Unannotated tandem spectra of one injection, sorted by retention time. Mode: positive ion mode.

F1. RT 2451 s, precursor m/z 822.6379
{81.0121, 0.115} {86.0250, 0.120} {95.0210, 0.143} {109.1431, 0.105} {184.0791, 1.000} {521.4460, 0.189} {522.4990, 0.239} {523.5900, 0.462} {524.4960, 0.273} {525.4270, 0.199} {547.5641, 0.170} {548.5980, 0.434} {549.4811, 0.897} {550.4670, 0.321} {551.5660, 0.411} {576.5220, 0.215} {577.5251, 0.380} {579.5651, 0.227}

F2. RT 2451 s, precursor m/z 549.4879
{68.9951, 0.053} {83.0810, 0.078} {90.9880, 0.054} {121.0891, 0.059} {123.0701, 0.060} {135.1530, 0.059} {149.0100, 0.286} {166.9680, 0.200} {221.0760, 0.743} {225.0491, 0.515} {227.0811, 0.083} {239.0410, 1.000} {280.9620, 0.074} {295.1461, 0.360} {299.0091, 0.389} {313.0900, 0.091} {355.0520, 0.074} {369.1790, 0.341}

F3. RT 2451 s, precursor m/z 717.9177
{184.0880, 1.000} {387.7170, 0.501} {428.7720, 0.316} {429.9060, 0.272} {444.8140, 0.313} {468.8581, 0.333} {470.8800, 0.229} {471.7300, 0.264} {486.7600, 0.504} {512.8200, 0.249} {513.7321, 0.586} {514.0681, 0.261} {517.8040, 0.444} {524.8220, 0.399} {539.8980, 0.236} {552.9711, 0.437} {582.1091, 0.593} {608.9501, 0.513}

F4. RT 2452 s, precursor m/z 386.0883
{73.0760, 0.116} {74.0560, 0.095} {91.0281, 0.117} {98.9730, 0.090} {148.9880, 0.109} {167.0551, 0.090} {219.0780, 0.246} {221.1200, 0.140} {222.0871, 0.182} {225.0051, 0.452} {226.1230, 0.451} {239.1430, 0.167} {240.0080, 0.245} {245.1150, 0.198} {262.9790, 0.165} {296.0750, 0.126} {300.1230, 0.147} {357.7670, 1.000}

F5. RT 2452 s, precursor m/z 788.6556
{86.1080, 0.066} {142.0410, 0.105} {143.0580, 0.064} {184.0390, 1.000} {185.0480, 0.190} {186.0480, 0.148} {649.5060, 0.031}

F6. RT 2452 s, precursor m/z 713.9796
{354.7650, 0.267} {369.7400, 0.125} {370.7170, 0.086} {382.8030, 0.893} {397.7721, 0.279} {398.6850, 0.105} {424.8590, 0.728} {439.7310, 0.195} {440.1481, 0.129} {466.8990, 0.620} {481.7310, 0.093} {482.2081, 0.124} {509.0140, 1.000} {512.8320, 0.518} {539.8791, 0.120} {540.9421, 0.312} {576.9770, 0.661} {604.0370, 0.383}

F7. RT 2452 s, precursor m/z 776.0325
{132.0381, 0.300} {386.7800, 0.500} {429.8331, 0.467} {470.8081, 0.740} {471.8680, 0.384} {474.8560, 0.293} {512.8160, 0.495} {513.7290, 0.646} {514.0681, 0.602} {517.0570, 0.312} {517.9090, 0.802} {526.4861, 0.344} {545.8990, 0.518} {555.9100, 0.500} {581.9150, 1.000} {608.9061, 0.458} {613.9180, 0.282} {718.9230, 0.508}

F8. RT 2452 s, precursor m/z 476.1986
{141.9991, 1.000} {150.0590, 0.257} {166.9111, 0.394} {221.1540, 0.339} {223.0050, 0.519} {224.1441, 0.337} {225.0021, 0.258} {226.0080, 0.336} {227.0140, 0.497} {228.1110, 0.406} {240.0580, 0.541} {241.1320, 0.454} {241.9040, 0.260} {284.1330, 0.271} {298.3140, 0.319} {300.1170, 0.413} {302.1941, 0.262} {372.0730, 0.457}

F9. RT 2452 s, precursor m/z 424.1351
{56.9970, 0.070} {89.0530, 0.085} {97.0060, 0.056} {99.0110, 1.000} {100.9480, 0.052} {132.9721, 0.075} {141.9401, 0.058} {211.7671, 0.034} {283.1660, 0.051} {316.0140, 0.048} {352.1581, 0.079} {353.9220, 0.200} {354.2840, 0.084} {354.8531, 0.034} {381.7840, 0.054} {406.1080, 0.040} {407.2240, 0.053} {424.1350, 0.285}

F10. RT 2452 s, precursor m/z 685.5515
{71.0721, 0.045} {81.0030, 0.065} {95.0790, 0.053} {109.1410, 0.065} {184.0831, 0.056} {225.1010, 0.055} {238.9991, 0.051} {316.9470, 0.057} {317.3641, 0.085} {354.8741, 0.044} {355.9210, 0.089} {359.0680, 0.105} {359.9601, 0.085} {430.0530, 0.171} {524.4800, 0.051} {570.4901, 1.000} {570.8700, 0.145} {571.3000, 0.051}

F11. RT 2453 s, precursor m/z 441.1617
{80.9830, 0.158} {88.0820, 0.239} {94.9170, 0.107} {99.1150, 1.000} {100.0430, 0.468} {102.1240, 0.547} {117.0810, 0.132} {159.0601, 0.244} {202.0130, 0.112} {260.2180, 0.114} {334.9181, 0.121} {353.1100, 0.426} {356.3690, 0.102} {357.6910, 0.713} {372.0280, 0.672} {382.2001, 0.124} {399.6940, 0.494} {400.2160, 0.151}

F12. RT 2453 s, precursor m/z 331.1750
{54.9500, 0.064} {56.9790, 0.101} {71.1021, 0.048} {91.1000, 0.053} {95.0790, 0.041} {99.0680, 1.000} {108.0960, 0.076} {109.0910, 0.064} {117.0030, 0.051} {121.1100, 0.040} {123.0400, 0.037} {149.1021, 0.040} {174.9360, 0.044} {176.9530, 0.034} {229.0690, 0.100} {243.0601, 0.035} {271.1300, 0.134} {313.2660, 0.087}

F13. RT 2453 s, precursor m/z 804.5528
{86.0260, 0.168} {95.0980, 0.040} {133.0081, 0.034} {146.9970, 0.259} {184.0860, 0.329} {185.0700, 0.055} {495.3020, 0.077} {551.3380, 0.056} {599.5161, 0.030} {607.3801, 0.086} {621.5081, 1.000} {622.1270, 0.039} {663.5790, 0.040} {745.5101, 0.367} {745.9690, 0.036}

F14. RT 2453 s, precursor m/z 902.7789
{73.9791, 0.079} {81.0060, 0.062} {92.9930, 0.039} {95.1101, 0.086} {97.1310, 0.041} {107.0560, 0.031} {109.0721, 0.064} {121.0450, 0.044} {123.1520, 0.045} {135.1560, 0.049} {263.2320, 0.069} {303.1890, 0.044} {599.5740, 0.409} {601.6100, 0.576} {603.7120, 0.046} {621.5801, 0.732} {623.5570, 1.000} {625.5180, 0.035}

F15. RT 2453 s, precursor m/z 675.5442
{94.9970, 0.086} {184.1180, 1.000} {355.8000, 0.046} {369.3010, 0.035} {383.7830, 0.145} {390.7280, 0.038} {399.7271, 0.044} {425.4631, 0.060} {425.8620, 0.067} {467.7900, 0.095} {518.5000, 0.036} {524.9110, 0.064} {551.9500, 0.126}

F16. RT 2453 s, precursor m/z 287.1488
{54.9730, 0.357} {56.9880, 0.360} {69.0071, 0.595} {81.0841, 0.454} {83.1080, 0.342} {95.0780, 0.742} {99.0010, 1.000} {105.0230, 0.289} {109.1050, 0.562} {111.0831, 0.539} {119.0971, 0.346} {121.1430, 0.419} {133.1051, 0.506} {135.1030, 0.634} {147.1190, 0.539} {149.0600, 0.399} {161.1290, 0.580} {175.1750, 0.720}

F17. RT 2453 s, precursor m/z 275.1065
{57.0661, 0.221} {81.1131, 0.198} {95.1310, 0.297} {105.0381, 1.000} {107.1231, 0.233} {109.0500, 0.342} {121.1171, 0.288} {123.1380, 0.363} {135.1771, 0.264} {149.0830, 0.220} {165.0981, 0.170} {177.1010, 0.203} {191.1010, 0.230} {197.0820, 0.674} {205.1441, 0.174} {215.1500, 0.194} {256.9481, 0.253} {257.2690, 0.205}

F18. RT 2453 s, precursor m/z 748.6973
{85.1221, 0.126} {102.0540, 1.000} {184.1400, 0.423} {385.3291, 0.039} {624.5810, 0.041}

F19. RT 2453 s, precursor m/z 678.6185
{184.0940, 0.560} {358.7540, 0.321} {369.3260, 0.191} {373.8220, 0.129} {384.7180, 0.130} {386.9330, 0.463} {401.3020, 0.213} {401.8461, 0.383} {402.6650, 0.230} {428.8650, 0.863} {470.9840, 0.860} {484.8570, 0.132} {485.6880, 0.223} {512.8810, 1.000} {527.7070, 0.346} {528.0540, 0.294} {555.0300, 0.961} {555.3751, 0.138}

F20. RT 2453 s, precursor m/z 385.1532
{73.0590, 0.212} {149.0560, 0.170} {151.0580, 0.126} {166.8980, 0.230} {221.0510, 0.289} {223.0280, 0.461} {225.0350, 0.474} {226.0690, 0.274} {227.0101, 1.000} {229.0680, 0.176} {238.9890, 0.406} {240.9901, 0.575} {246.0780, 0.138} {298.9980, 0.134} {300.8370, 0.212} {301.1660, 0.168} {358.7950, 0.338} {369.2680, 0.120}

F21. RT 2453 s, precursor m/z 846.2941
{81.0400, 0.176} {83.0730, 0.075} {95.0791, 0.181} {121.1420, 0.101} {123.1100, 0.088} {135.0540, 0.087} {149.0080, 0.073} {225.0350, 0.080} {239.1010, 0.148} {263.2760, 0.088} {313.3620, 0.097} {547.5541, 0.397} {549.5360, 0.705} {551.4360, 0.129} {573.5280, 1.000} {575.5751, 0.722} {577.4670, 0.084} {601.5710, 0.217}

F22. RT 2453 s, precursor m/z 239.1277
{66.9610, 0.156} {68.9900, 0.176} {71.0160, 0.216} {72.9970, 0.593} {81.0950, 0.230} {84.9940, 0.160} {89.0530, 0.548} {91.0100, 0.607} {95.0690, 0.300} {104.9890, 0.424} {109.0870, 0.279} {119.0930, 0.145} {123.0820, 0.286} {133.0730, 0.151} {137.0921, 0.143} {183.1090, 0.147} {193.0010, 0.170} {221.0260, 1.000}

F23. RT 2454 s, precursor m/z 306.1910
{54.9130, 0.078} {68.9890, 0.066} {71.0520, 0.084} {73.0150, 0.204} {88.0830, 0.318} {99.0610, 1.000} {109.0730, 0.051} {111.0020, 0.051} {112.9991, 0.131} {121.0670, 0.046} {123.1041, 0.073} {135.0141, 0.070} {184.2231, 0.049} {192.9940, 0.045} {245.9931, 0.093} {260.0810, 0.066} {264.0990, 0.086} {288.2060, 0.050}

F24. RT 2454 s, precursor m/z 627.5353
{66.9171, 0.595} {79.0121, 0.299} {81.0291, 0.767} {83.0180, 0.326} {93.0981, 0.319} {95.1001, 1.000} {96.9930, 0.339} {107.0511, 0.275} {109.0310, 0.577} {121.0930, 0.530} {123.1041, 0.256} {133.0180, 0.253} {135.0610, 0.426} {149.1170, 0.278} {203.1450, 0.362} {221.0021, 0.269} {227.0730, 0.479} {345.2810, 0.338}

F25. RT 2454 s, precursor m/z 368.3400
{54.9981, 0.089} {71.0421, 0.094} {80.9960, 0.111} {87.0050, 0.095} {95.0501, 0.175} {101.1370, 1.000} {109.0950, 0.111} {145.0921, 0.088} {148.0270, 0.100} {159.0051, 0.272} {160.1051, 0.228} {173.1380, 0.093} {188.2180, 0.089} {196.9250, 0.324} {198.0660, 0.440} {200.0181, 0.145} {214.1460, 0.106} {354.7430, 0.123}

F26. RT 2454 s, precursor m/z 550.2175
{221.0270, 0.064} {222.0070, 0.065} {223.0190, 0.068} {223.9731, 0.044} {224.9660, 0.067} {226.0860, 0.039} {238.8831, 0.081} {240.0311, 0.087} {241.0910, 0.091} {297.0721, 0.046} {356.7540, 0.314} {372.1071, 0.051} {383.6790, 0.055} {384.6790, 1.000} {426.8830, 0.574} {468.7970, 0.323} {497.3310, 0.050} {510.8760, 0.163}

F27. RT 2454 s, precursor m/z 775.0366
{314.2470, 0.411} {315.2940, 0.843} {355.7820, 0.181} {383.7090, 0.359} {398.6570, 0.171} {425.8571, 0.566} {440.8430, 0.236} {467.7940, 0.558} {482.8520, 0.325} {509.9680, 1.000} {513.8840, 0.548} {541.9041, 0.427} {551.8641, 0.174} {563.9031, 0.182} {577.9271, 0.671} {590.9921, 0.205} {604.9971, 0.437} {714.9891, 0.556}

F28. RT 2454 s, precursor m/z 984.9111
{95.1190, 0.164} {97.1120, 0.086} {100.0540, 0.119} {102.0921, 1.000} {103.1280, 0.279} {128.0610, 0.114} {189.0450, 0.110} {255.3011, 0.146} {338.2791, 0.443} {338.7880, 0.102} {369.2780, 0.299} {434.2610, 0.085} {585.5260, 0.135} {692.7761, 0.088} {733.0291, 0.137} {851.2830, 0.095} {855.6191, 0.152} {949.1520, 0.085}

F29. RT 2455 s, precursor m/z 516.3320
{57.0100, 0.033} {84.9991, 0.126} {102.1180, 1.000} {119.0670, 0.352} {127.1300, 0.046} {135.0361, 0.072} {203.1631, 0.043} {312.8781, 0.032} {327.0721, 0.055} {327.3780, 0.031} {355.3020, 0.296} {386.1800, 0.034} {415.1230, 0.096} {427.9240, 0.033} {498.3121, 0.045}

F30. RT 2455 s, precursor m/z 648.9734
{262.8580, 0.120} {355.8350, 0.216} {381.4590, 0.149} {381.7860, 0.206} {382.2390, 0.153} {397.6730, 0.147} {414.7220, 0.135} {423.8081, 0.468} {441.8191, 0.363} {465.8670, 0.411} {481.0251, 0.168} {507.8560, 0.243} {508.1771, 0.277} {512.0411, 0.167} {522.7601, 0.168} {523.1180, 0.203} {550.0281, 1.000} {581.9611, 0.331}

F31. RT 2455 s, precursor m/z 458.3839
{71.0041, 0.093} {84.9691, 0.087} {102.0340, 0.155} {109.0630, 0.264} {127.1390, 1.000} {132.9830, 0.083} {167.1481, 0.073} {181.1050, 0.428} {185.1271, 0.083} {194.0700, 0.072} {198.8771, 0.239} {199.2150, 0.155} {203.1861, 0.437} {217.2080, 0.135} {249.1590, 0.070} {308.1640, 0.307} {315.2040, 0.080} {358.7471, 0.065}

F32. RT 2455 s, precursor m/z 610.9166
{72.9910, 0.089} {91.0150, 0.188} {148.9381, 0.097} {221.0251, 0.138} {239.1070, 0.241} {240.1631, 0.183} {285.0061, 0.286} {286.1290, 0.102} {299.0090, 0.124} {299.3190, 0.124} {299.9901, 0.131} {355.1340, 0.975} {356.0760, 1.000} {415.8730, 0.121} {426.7390, 0.143} {468.7900, 0.138} {510.8910, 0.420} {542.7460, 0.088}

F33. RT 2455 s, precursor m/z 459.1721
{72.9680, 0.229} {91.0520, 0.235} {118.9371, 0.331} {148.9740, 0.707} {149.9301, 0.237} {159.0920, 0.965} {166.9420, 0.615} {221.1530, 0.540} {222.1200, 0.567} {224.9881, 0.965} {225.9350, 0.377} {239.0661, 0.733} {240.0190, 0.510} {296.0980, 0.291} {299.0730, 0.640} {300.0100, 1.000} {370.1241, 0.276} {383.3070, 0.898}

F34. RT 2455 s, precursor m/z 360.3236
{54.9600, 0.056} {56.9851, 0.160} {72.9780, 0.082} {83.1041, 0.060} {84.9911, 0.121} {90.9740, 0.063} {95.1191, 0.097} {97.0360, 0.059} {99.0301, 1.000} {100.0450, 0.482} {108.9351, 0.047} {111.0850, 0.049} {144.9780, 0.047} {177.1791, 0.054} {269.1360, 0.087} {269.9791, 0.192} {285.0651, 0.052} {341.1530, 0.242}

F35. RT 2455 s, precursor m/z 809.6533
{86.1101, 0.057} {146.9670, 0.035} {184.0621, 1.000} {185.0670, 0.168} {536.5180, 0.042} {604.6071, 0.034} {626.5291, 0.140} {750.5810, 0.080}

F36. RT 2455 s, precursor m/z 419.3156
{56.9311, 0.660} {57.9651, 0.106} {70.9901, 0.375} {72.0331, 0.227} {85.1181, 0.261} {86.0950, 0.203} {89.0680, 0.150} {95.0760, 0.098} {97.1001, 0.092} {133.0480, 0.112} {148.9680, 0.476} {149.8900, 0.250} {150.9240, 0.356} {171.0970, 1.000} {172.1090, 0.638} {313.3820, 0.092} {361.3560, 0.102} {403.3741, 0.200}

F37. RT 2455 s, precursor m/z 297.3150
{54.8980, 0.250} {56.9490, 0.327} {68.9961, 0.246} {73.0790, 0.230} {75.0460, 0.094} {81.1000, 0.178} {83.0731, 0.201} {85.1010, 0.097} {90.9540, 0.231} {93.0930, 0.114} {95.0880, 0.087} {97.0431, 0.175} {121.1510, 0.143} {224.8770, 0.214} {225.9450, 0.108} {227.0300, 1.000} {228.9780, 0.172} {282.8481, 0.117}

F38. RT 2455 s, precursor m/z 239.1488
{54.9320, 0.172} {56.9240, 0.317} {58.9391, 0.416} {69.0150, 0.225} {81.0690, 0.196} {83.1190, 0.365} {95.0650, 0.364} {105.0410, 0.271} {107.0610, 0.198} {109.0710, 0.283} {135.0690, 0.256} {149.0540, 0.209} {181.0830, 0.276} {191.1721, 0.169} {201.2050, 0.181} {219.1280, 0.178} {220.0340, 0.488} {237.1151, 1.000}

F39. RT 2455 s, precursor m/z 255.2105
{54.8990, 0.423} {56.9041, 1.000} {68.9591, 0.693} {70.9051, 0.427} {81.0140, 0.262} {83.0540, 0.560} {85.0570, 0.501} {95.0151, 0.537} {97.1210, 0.613} {98.9020, 0.310} {109.1080, 0.429} {111.0580, 0.309} {123.1181, 0.249} {135.1120, 0.350} {195.0670, 0.413} {199.0240, 0.598} {213.0731, 0.475} {227.2011, 0.256}

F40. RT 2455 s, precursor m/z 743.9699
{184.0540, 0.215} {384.8700, 0.091} {385.2300, 0.091} {412.4120, 0.115} {412.9230, 0.285} {427.0340, 0.104} {427.7401, 0.178} {428.0960, 0.092} {428.8760, 0.089} {441.6660, 0.103} {454.9660, 0.286} {469.6800, 0.208} {496.9080, 0.363} {511.8340, 0.513} {525.8621, 0.125} {538.9641, 1.000} {578.8671, 0.191} {620.9290, 0.883}

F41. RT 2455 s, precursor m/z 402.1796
{98.9751, 0.920} {100.0301, 0.300} {149.0630, 0.272} {149.9130, 0.172} {166.9740, 0.273} {171.1111, 0.330} {185.0630, 0.196} {221.0710, 0.365} {222.1160, 0.547} {225.0450, 1.000} {226.0611, 0.953} {227.9910, 0.219} {239.0150, 0.485} {240.0500, 0.669} {295.0990, 0.246} {296.0540, 0.839} {299.9900, 0.369} {314.1420, 0.262}

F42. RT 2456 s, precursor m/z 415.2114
{70.9980, 0.050} {73.0571, 0.088} {73.9920, 0.084} {92.0690, 0.059} {101.0840, 0.054} {102.0981, 0.077} {111.0461, 0.065} {118.9850, 1.000} {120.1001, 0.632} {129.1640, 0.045} {150.9830, 0.072} {202.2220, 0.048} {269.3321, 0.033} {345.0170, 0.037} {346.0021, 0.163}

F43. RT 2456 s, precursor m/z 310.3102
{54.8980, 0.082} {57.0220, 0.281} {58.9721, 0.527} {59.9090, 0.160} {66.9690, 0.084} {69.0420, 0.120} {83.1190, 0.215} {85.0490, 0.093} {94.9660, 0.127} {97.1281, 0.257} {101.0751, 1.000} {122.9750, 0.089} {124.0310, 0.100} {149.0000, 0.142} {151.0120, 0.083} {265.1770, 0.194} {275.3181, 0.147} {293.2931, 0.196}

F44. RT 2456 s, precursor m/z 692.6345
{184.0160, 0.156} {354.7591, 0.169} {382.8351, 0.254} {396.6790, 0.120} {424.7171, 0.195} {425.1971, 0.104} {439.1020, 0.101} {439.8860, 0.129} {440.8071, 0.146} {466.7040, 0.201} {508.8321, 0.321} {512.6821, 0.115} {523.6990, 0.238} {524.0220, 0.139} {525.0100, 0.128} {526.0900, 0.105} {550.8781, 1.000} {582.8340, 0.160}

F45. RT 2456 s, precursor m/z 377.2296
{70.9720, 0.082} {72.9991, 0.067} {85.0400, 0.089} {89.0520, 0.089} {100.0970, 0.098} {102.1180, 1.000} {105.0860, 0.197} {111.0791, 0.075} {113.1391, 0.077} {123.0291, 0.101} {129.0030, 0.093} {149.0370, 0.098} {179.1510, 0.349} {245.1590, 0.095} {265.0050, 0.071} {282.9010, 0.076} {336.1750, 0.648} {360.0771, 0.137}

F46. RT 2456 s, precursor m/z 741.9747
{183.9951, 1.000} {184.9991, 0.110} {186.0051, 0.165} {284.2791, 0.079} {299.2720, 0.174} {321.6960, 0.115} {359.0020, 0.070} {408.8250, 0.157} {450.8310, 0.077} {467.5011, 0.228} {474.0580, 0.074} {478.7060, 0.072} {493.7370, 0.084} {495.9350, 0.083} {508.9661, 0.108} {576.0460, 0.083} {596.5210, 0.098} {722.8521, 0.128}

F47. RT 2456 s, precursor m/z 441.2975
{57.0730, 0.047} {68.9981, 0.072} {80.9831, 0.066} {96.9441, 0.074} {99.0031, 1.000} {102.1370, 0.065} {109.1280, 0.110} {123.0891, 0.076} {135.0340, 0.077} {153.0191, 0.050} {159.0510, 0.124} {181.0710, 0.122} {265.1400, 0.087} {341.3791, 0.052} {352.1820, 0.410} {381.0911, 0.125} {381.4680, 0.128} {385.3000, 0.080}

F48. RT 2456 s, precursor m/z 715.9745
{356.7180, 0.196} {358.7370, 0.327} {386.7740, 0.907} {401.7850, 0.203} {428.7880, 0.765} {443.7410, 0.315} {470.7990, 0.830} {485.8421, 0.194} {495.8290, 0.167} {497.7550, 0.169} {512.8190, 1.000} {516.8461, 0.654} {523.6931, 0.281} {544.9470, 0.330} {565.8820, 0.390} {580.9611, 0.596} {593.9790, 0.272} {607.8950, 0.524}

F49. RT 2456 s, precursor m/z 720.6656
{74.0520, 1.000} {184.0410, 0.802} {185.0901, 0.034} {351.3811, 0.039} {720.6760, 0.271}

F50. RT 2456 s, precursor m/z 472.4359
{81.1171, 0.136} {85.0070, 0.136} {102.0940, 1.000} {123.0490, 0.193} {127.1330, 0.260} {166.0801, 0.292} {202.1631, 0.182} {231.1930, 0.682} {298.1671, 0.157} {356.7380, 0.442} {360.6821, 0.133} {361.1240, 0.173} {375.0740, 0.173} {384.8260, 0.371} {430.1671, 0.261} {442.0171, 0.172} {445.8070, 0.185} {454.3971, 0.164}

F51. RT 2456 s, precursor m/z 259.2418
{55.0280, 0.387} {56.9240, 0.677} {68.9280, 0.397} {81.0371, 0.335} {101.0200, 0.559} {105.0861, 0.372} {111.0710, 0.830} {119.0461, 0.422} {121.0711, 0.370} {122.9871, 1.000} {129.1050, 0.300} {133.1070, 0.545} {135.0850, 0.460} {147.0400, 0.708} {161.0070, 0.492} {175.1101, 0.989} {217.0121, 0.593} {241.1470, 0.478}

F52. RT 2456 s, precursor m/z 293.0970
{57.0090, 0.096} {58.9470, 0.083} {71.0210, 0.134} {81.1150, 0.077} {95.0990, 0.066} {96.9950, 0.067} {100.9240, 0.912} {110.9911, 0.063} {121.1640, 0.071} {122.9810, 1.000} {134.9930, 0.054} {148.9541, 0.285} {162.8881, 0.063} {177.0660, 0.133} {193.1060, 0.068} {196.9601, 0.121} {237.0390, 0.064} {275.2010, 0.118}

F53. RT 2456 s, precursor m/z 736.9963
{184.0370, 0.170} {356.7960, 0.174} {384.8381, 0.319} {398.7330, 0.175} {426.7330, 0.555} {468.7231, 0.340} {469.8860, 0.138} {510.8390, 0.298} {511.1930, 0.155} {525.8870, 0.151} {538.0071, 0.146} {552.9910, 0.552} {584.9250, 0.169} {616.8550, 0.252} {619.9401, 0.658} {620.3630, 0.149} {658.9100, 1.000} {669.8230, 0.170}

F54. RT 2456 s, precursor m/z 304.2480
{56.9530, 0.036} {69.0870, 0.415} {70.9550, 0.053} {83.1170, 0.033} {87.9830, 0.053} {98.9850, 0.107} {110.0930, 0.036} {111.0421, 1.000} {113.0171, 0.069} {133.1441, 0.034} {135.1230, 0.041} {143.0960, 0.037} {199.0550, 0.060} {215.1100, 0.068}

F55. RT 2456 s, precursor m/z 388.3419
{56.9551, 0.120} {71.0070, 0.155} {72.9480, 0.048} {83.1080, 0.048} {91.0680, 0.080} {101.0000, 0.220} {102.1371, 0.049} {111.0390, 0.445} {129.0430, 1.000} {147.0710, 0.461} {223.0611, 0.058} {224.0920, 0.038} {226.1720, 0.057} {227.0281, 0.064} {228.1131, 0.049} {240.1600, 0.036} {284.9890, 0.128} {355.1140, 0.152}

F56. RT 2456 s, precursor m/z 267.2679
{56.9831, 1.000} {69.0680, 0.129} {71.0100, 0.115} {81.0640, 0.153} {83.0560, 0.150} {95.0381, 0.142} {97.0270, 0.148} {99.0500, 0.193} {109.0881, 0.265} {111.0320, 0.155} {119.0340, 0.139} {123.1370, 0.179} {133.1450, 0.141} {149.0500, 0.142} {151.0430, 0.201} {160.9980, 0.125} {207.0660, 0.133} {249.0250, 0.141}

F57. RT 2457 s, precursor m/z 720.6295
{74.0250, 0.983} {184.0870, 1.000} {351.3040, 0.090} {403.8230, 0.035} {537.6390, 0.046}

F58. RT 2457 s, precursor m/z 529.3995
{86.0510, 0.060} {104.0960, 0.760} {184.0251, 1.000} {511.3820, 0.184}

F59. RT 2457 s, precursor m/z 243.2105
{54.9160, 0.950} {56.9690, 0.462} {69.0521, 0.387} {80.9491, 0.317} {85.0011, 0.304} {95.0961, 0.728} {102.1380, 0.685} {105.0800, 0.390} {107.0590, 0.259} {112.9660, 1.000} {119.0930, 0.270} {131.0790, 0.291} {135.1691, 0.249} {146.9900, 0.280} {158.8830, 0.292} {173.0570, 0.274} {187.1651, 0.492} {201.1760, 0.243}

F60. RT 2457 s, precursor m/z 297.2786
{54.9771, 0.262} {57.0260, 0.306} {69.0281, 0.151} {71.0040, 0.131} {72.9631, 0.248} {81.0981, 0.190} {83.0991, 0.111} {91.0041, 0.270} {93.0791, 0.085} {95.0481, 0.093} {97.1040, 0.176} {121.0950, 0.112} {225.0730, 0.347} {226.0650, 0.226} {226.9971, 1.000} {228.9980, 0.149} {281.1960, 0.147} {283.0840, 0.184}

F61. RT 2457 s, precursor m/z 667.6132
{83.0200, 0.086} {111.0420, 0.116} {123.1120, 0.138} {128.1601, 0.100} {147.1551, 0.099} {148.1180, 0.099} {224.8980, 0.085} {369.3151, 0.573} {370.3700, 1.000} {371.0570, 0.251} {371.4450, 0.308} {372.3900, 0.187} {393.2010, 0.084} {543.4551, 0.274} {555.4450, 0.104} {589.6561, 0.101} {631.7501, 0.097} {649.4930, 0.232}

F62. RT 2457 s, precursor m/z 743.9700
{184.0510, 0.827} {385.8051, 0.099} {413.7670, 0.210} {428.4131, 0.102} {428.8531, 0.098} {455.5090, 0.083} {455.9040, 0.219} {470.5681, 0.123} {497.7650, 0.214} {498.1831, 0.143} {511.8040, 0.202} {512.6641, 0.464} {526.7900, 0.260} {538.9960, 0.206} {539.8830, 0.722} {566.0771, 0.094} {620.8831, 0.100} {621.8480, 1.000}

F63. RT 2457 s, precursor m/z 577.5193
{66.9590, 0.367} {69.0021, 0.431} {71.0840, 0.415} {81.0940, 0.739} {81.9830, 0.177} {84.0711, 0.189} {95.0250, 1.000} {96.0160, 0.253} {96.9881, 0.506} {109.1240, 0.626} {110.1210, 0.208} {111.0190, 0.330} {123.0751, 0.369} {135.1110, 0.271} {239.2060, 0.273} {240.2120, 0.199} {265.2690, 0.399} {266.2210, 0.377}

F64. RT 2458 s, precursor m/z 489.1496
{74.0821, 0.108} {91.0110, 0.139} {105.0240, 1.000} {119.0990, 0.251} {120.0751, 0.183} {123.0711, 0.647} {167.0951, 0.174} {275.1180, 0.103} {328.0240, 0.139} {357.1031, 0.122} {377.2330, 0.281} {397.4361, 0.116} {400.9311, 0.278} {410.9570, 0.420} {411.2730, 0.501} {418.7840, 0.668} {419.2080, 0.172} {471.2170, 0.105}

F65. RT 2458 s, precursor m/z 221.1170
{56.9200, 0.107} {72.9930, 0.992} {73.9960, 0.573} {74.9230, 0.051} {87.0650, 0.118} {91.0680, 1.000} {92.0770, 0.622} {95.0440, 0.060} {96.0180, 0.096} {137.9541, 0.097} {142.9811, 0.052} {152.1290, 0.055} {161.9801, 0.141} {166.0520, 0.169} {180.0740, 0.190} {194.1591, 0.077} {207.2140, 0.060} {207.9690, 0.047}

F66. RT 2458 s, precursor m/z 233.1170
{54.9690, 0.117} {56.9151, 0.463} {58.9851, 0.145} {81.0981, 0.082} {104.9900, 0.097} {107.0341, 0.116} {121.0570, 0.247} {135.0771, 0.155} {145.1100, 0.133} {159.0240, 0.129} {163.0520, 0.095} {173.0870, 0.115} {175.0590, 0.138} {177.0200, 0.182} {191.0500, 0.156} {205.1010, 0.084} {215.1151, 0.142} {233.1180, 1.000}

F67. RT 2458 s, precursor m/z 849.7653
{81.0930, 0.194} {95.1080, 0.091} {109.0760, 0.163} {184.0531, 0.276} {261.2431, 0.119} {548.6060, 0.142} {549.6000, 0.185} {550.4410, 0.170} {551.4340, 0.354} {552.5850, 0.323} {553.5190, 0.408} {554.5710, 0.219} {574.4641, 0.266} {575.5881, 0.893} {576.5861, 1.000} {577.7000, 0.224} {578.4490, 0.284} {603.5500, 0.093}

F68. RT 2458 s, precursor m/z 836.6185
{81.0500, 0.065} {85.9970, 0.078} {95.0751, 0.033} {147.0290, 0.052} {184.0350, 1.000} {185.0430, 0.153} {261.2491, 0.225} {313.2970, 0.036} {499.4341, 0.042} {507.5530, 0.033} {525.4841, 0.065} {654.6450, 0.344} {778.6221, 0.307}

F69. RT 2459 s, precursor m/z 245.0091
{54.9250, 0.773} {55.9510, 0.388} {57.0060, 0.504} {81.0280, 0.400} {83.0050, 0.552} {83.9550, 0.564} {97.1170, 0.335} {98.9580, 0.945} {119.0390, 0.406} {133.1380, 0.460} {144.9910, 0.642} {147.0050, 0.233} {161.0470, 0.524} {163.0090, 1.000} {184.8970, 0.234} {189.0030, 0.270} {216.9050, 0.472} {227.1770, 0.250}

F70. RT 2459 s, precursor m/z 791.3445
{184.1371, 1.000} {263.2190, 0.030} {314.3160, 0.237} {315.3500, 0.552} {519.3101, 0.038} {549.4890, 0.033} {775.3240, 0.182}

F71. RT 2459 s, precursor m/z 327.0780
{56.9730, 0.121} {68.9260, 0.050} {71.0531, 0.046} {72.9350, 0.090} {90.9211, 0.078} {98.9490, 0.246} {111.0980, 0.069} {123.1460, 0.044} {150.9790, 0.058} {175.1181, 0.057} {221.0840, 0.946} {224.9521, 0.382} {229.1261, 0.037} {230.2050, 0.072} {233.9940, 0.054} {239.0980, 1.000} {251.0590, 0.054} {251.9820, 0.044}

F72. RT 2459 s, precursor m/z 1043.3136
{355.0410, 0.089} {356.7750, 0.369} {384.9450, 0.119} {426.7080, 0.371} {440.7710, 0.127} {441.8110, 0.151} {468.7831, 0.496} {483.9550, 0.251} {510.7241, 0.171} {511.0430, 0.592} {524.7291, 0.104} {525.8370, 0.090} {526.3660, 0.093} {549.0470, 0.096} {553.0020, 1.000} {558.0460, 0.101} {584.9760, 0.169} {699.0151, 0.189}

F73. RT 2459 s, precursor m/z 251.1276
{56.9791, 0.125} {58.9361, 1.000} {68.9640, 0.030} {95.0540, 0.059} {99.0451, 0.226} {107.0020, 0.037} {117.0350, 0.049} {120.0650, 0.107} {148.9730, 0.309} {153.0180, 0.066} {163.0381, 0.033} {191.2010, 0.044} {205.1520, 0.036} {233.0800, 0.138}

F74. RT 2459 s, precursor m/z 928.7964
{100.1120, 1.000} {187.0030, 0.136} {313.2121, 0.228} {352.1451, 0.290} {575.6090, 0.151} {576.5680, 0.242} {597.4080, 0.240} {598.5600, 0.406} {599.6680, 0.248} {601.6291, 0.248} {621.4891, 0.142} {623.8390, 0.185} {646.4791, 0.183} {648.5030, 0.304} {650.6730, 0.214} {672.5781, 0.377} {680.1840, 0.144} {811.0430, 0.138}

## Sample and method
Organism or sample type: Homo sapiens
Mass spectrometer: Orbitrap Eclipse
Material: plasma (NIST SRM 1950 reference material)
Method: MS/MS in quadrupole linear ion trap
Title: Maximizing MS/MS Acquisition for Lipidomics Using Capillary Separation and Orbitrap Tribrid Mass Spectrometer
